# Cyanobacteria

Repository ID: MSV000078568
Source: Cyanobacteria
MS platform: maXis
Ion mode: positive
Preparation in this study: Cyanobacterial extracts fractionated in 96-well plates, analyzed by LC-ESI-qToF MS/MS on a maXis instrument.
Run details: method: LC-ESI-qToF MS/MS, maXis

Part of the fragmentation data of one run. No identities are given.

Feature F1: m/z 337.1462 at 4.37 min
mz[119.9670] = 0.322
mz[122.0558] = 0.434
mz[129.0682] = 0.336
mz[163.1176] = 0.336
mz[187.1113] = 0.336
mz[209.1631] = 0.420
mz[216.0351] = 0.434
mz[222.1125] = 0.343
mz[249.8759] = 0.336
mz[250.1151] = 0.364
mz[254.9290] = 0.413
mz[257.1488] = 0.468
mz[262.0360] = 0.329
mz[268.1445] = 0.378
mz[296.0943] = 0.336
mz[313.1991] = 0.329
mz[335.1372] = 0.329
mz[335.2129] = 1.000

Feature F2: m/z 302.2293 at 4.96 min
mz[123.1009] = 0.593
mz[144.0194] = 0.534
mz[145.1011] = 0.486
mz[153.0889] = 0.563
mz[163.1718] = 0.593
mz[166.0626] = 0.641
mz[175.1479] = 0.534
mz[181.0980] = 0.544
mz[203.1003] = 0.641
mz[214.1271] = 0.553
mz[216.1970] = 0.593
mz[221.1116] = 0.553
mz[234.9101] = 0.524
mz[237.0733] = 0.903
mz[245.1470] = 0.544
mz[246.1033] = 0.553
mz[270.1140] = 1.000
mz[300.1588] = 0.874

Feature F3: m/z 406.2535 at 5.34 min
mz[113.0946] = 0.265
mz[151.1198] = 0.284
mz[166.0647] = 0.307
mz[179.0713] = 0.470
mz[180.0606] = 0.335
mz[231.1011] = 0.312
mz[276.1009] = 1.000
mz[329.1700] = 0.698
mz[356.1621] = 0.298
mz[362.1934] = 0.274
mz[370.0157] = 0.288
mz[372.1935] = 0.325
mz[374.2223] = 0.391
mz[387.6801] = 0.321
mz[388.1947] = 0.312
mz[403.2358] = 0.451
mz[404.2530] = 0.493
mz[406.2561] = 0.595

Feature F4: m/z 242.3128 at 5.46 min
mz[84.8824] = 0.434
mz[113.0693] = 0.455
mz[114.0577] = 0.385
mz[122.1045] = 0.371
mz[144.0501] = 0.350
mz[157.0442] = 0.357
mz[162.9706] = 1.000
mz[168.8153] = 0.489
mz[171.1248] = 0.364
mz[179.0463] = 0.357
mz[180.1026] = 0.378
mz[180.9807] = 0.580
mz[181.1244] = 0.399
mz[202.1111] = 0.364
mz[203.0962] = 0.609
mz[206.1034] = 0.468
mz[211.9854] = 0.392
mz[217.0988] = 0.371

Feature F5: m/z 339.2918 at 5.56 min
mz[97.0636] = 0.230
mz[135.0508] = 0.284
mz[139.1076] = 0.240
mz[143.0797] = 0.456
mz[158.0687] = 0.230
mz[161.0985] = 0.299
mz[191.1456] = 0.245
mz[219.1068] = 0.235
mz[242.2775] = 0.265
mz[246.8655] = 0.270
mz[263.1769] = 0.255
mz[276.9282] = 0.240
mz[291.1670] = 0.279
mz[295.1672] = 0.319
mz[295.2603] = 0.260
mz[298.0645] = 0.274
mz[335.2083] = 0.294
mz[337.2331] = 1.000

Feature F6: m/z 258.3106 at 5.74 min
mz[107.0829] = 0.781
mz[140.0437] = 0.740
mz[149.1300] = 0.726
mz[161.1363] = 0.699
mz[162.0395] = 0.671
mz[165.1223] = 0.658
mz[165.1632] = 0.671
mz[170.0175] = 0.713
mz[181.9612] = 0.671
mz[183.0826] = 0.658
mz[201.1023] = 0.795
mz[207.0619] = 0.740
mz[223.0010] = 0.713
mz[232.0918] = 0.713
mz[235.0241] = 0.658
mz[240.2664] = 1.000
mz[256.2614] = 0.850
mz[256.3027] = 0.740

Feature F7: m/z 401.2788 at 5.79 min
mz[124.1165] = 0.065
mz[165.1173] = 0.069
mz[189.7979] = 0.065
mz[209.1380] = 0.076
mz[210.0312] = 0.071
mz[243.1054] = 0.074
mz[277.8664] = 0.080
mz[299.1596] = 0.130
mz[330.3755] = 0.080
mz[334.1705] = 0.081
mz[336.1127] = 0.065
mz[341.1635] = 0.070
mz[349.1320] = 0.068
mz[353.1742] = 0.121
mz[354.1711] = 0.090
mz[357.2473] = 0.073
mz[358.9061] = 0.068
mz[399.2139] = 1.000

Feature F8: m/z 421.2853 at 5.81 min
mz[111.0824] = 0.472
mz[160.1122] = 0.565
mz[168.0587] = 0.574
mz[191.1467] = 0.889
mz[192.0007] = 0.463
mz[220.9327] = 0.722
mz[229.0425] = 0.463
mz[283.2070] = 0.463
mz[288.9203] = 1.000
mz[321.1351] = 0.741
mz[330.2043] = 0.667
mz[331.1450] = 0.713
mz[342.1605] = 0.491
mz[356.1984] = 0.695
mz[365.9158] = 0.509
mz[386.0367] = 0.537
mz[388.1787] = 0.639
mz[419.2391] = 0.787

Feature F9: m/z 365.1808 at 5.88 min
mz[101.0674] = 0.179
mz[132.0884] = 0.203
mz[133.0831] = 0.179
mz[215.1085] = 0.182
mz[217.1537] = 0.182
mz[265.9117] = 0.179
mz[277.1013] = 0.254
mz[288.7750] = 0.182
mz[295.1380] = 0.203
mz[297.1820] = 0.529
mz[298.1844] = 0.354
mz[299.1929] = 0.254
mz[299.9031] = 0.189
mz[317.2090] = 0.211
mz[326.1674] = 0.193
mz[345.2043] = 0.261
mz[349.1775] = 0.186
mz[363.2512] = 1.000

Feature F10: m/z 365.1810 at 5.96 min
mz[124.9919] = 0.077
mz[129.0249] = 0.068
mz[154.0905] = 0.070
mz[159.1167] = 0.079
mz[161.1366] = 0.079
mz[174.1165] = 0.068
mz[185.0993] = 0.082
mz[219.1719] = 0.068
mz[233.9944] = 0.074
mz[244.0874] = 0.073
mz[263.1856] = 0.068
mz[298.1475] = 0.086
mz[315.0805] = 0.076
mz[317.6755] = 0.077
mz[319.2526] = 0.069
mz[323.8961] = 0.081
mz[363.2063] = 0.091
mz[363.2468] = 1.000

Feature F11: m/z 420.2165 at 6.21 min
mz[109.1012] = 0.669
mz[135.0463] = 0.483
mz[140.9829] = 0.366
mz[178.0760] = 0.393
mz[205.1250] = 0.379
mz[205.1535] = 0.434
mz[207.0938] = 0.538
mz[216.9146] = 0.573
mz[233.1121] = 0.503
mz[274.1038] = 0.373
mz[275.1296] = 0.586
mz[284.7534] = 0.373
mz[286.2135] = 1.000
mz[316.0845] = 0.373
mz[331.1543] = 0.552
mz[333.6616] = 0.448
mz[354.8306] = 0.393
mz[359.2307] = 0.407

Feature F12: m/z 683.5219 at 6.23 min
mz[78.9053] = 0.667
mz[122.1003] = 0.778
mz[123.0743] = 0.722
mz[135.0809] = 0.889
mz[146.0904] = 0.681
mz[197.1116] = 0.681
mz[260.1266] = 0.764
mz[293.2118] = 0.694
mz[297.1855] = 0.736
mz[321.1897] = 0.694
mz[335.1120] = 1.000
mz[357.1913] = 0.972
mz[377.1796] = 0.708
mz[387.2068] = 0.708
mz[407.2501] = 0.722
mz[477.2468] = 0.708
mz[613.2291] = 0.778
mz[624.8168] = 0.722
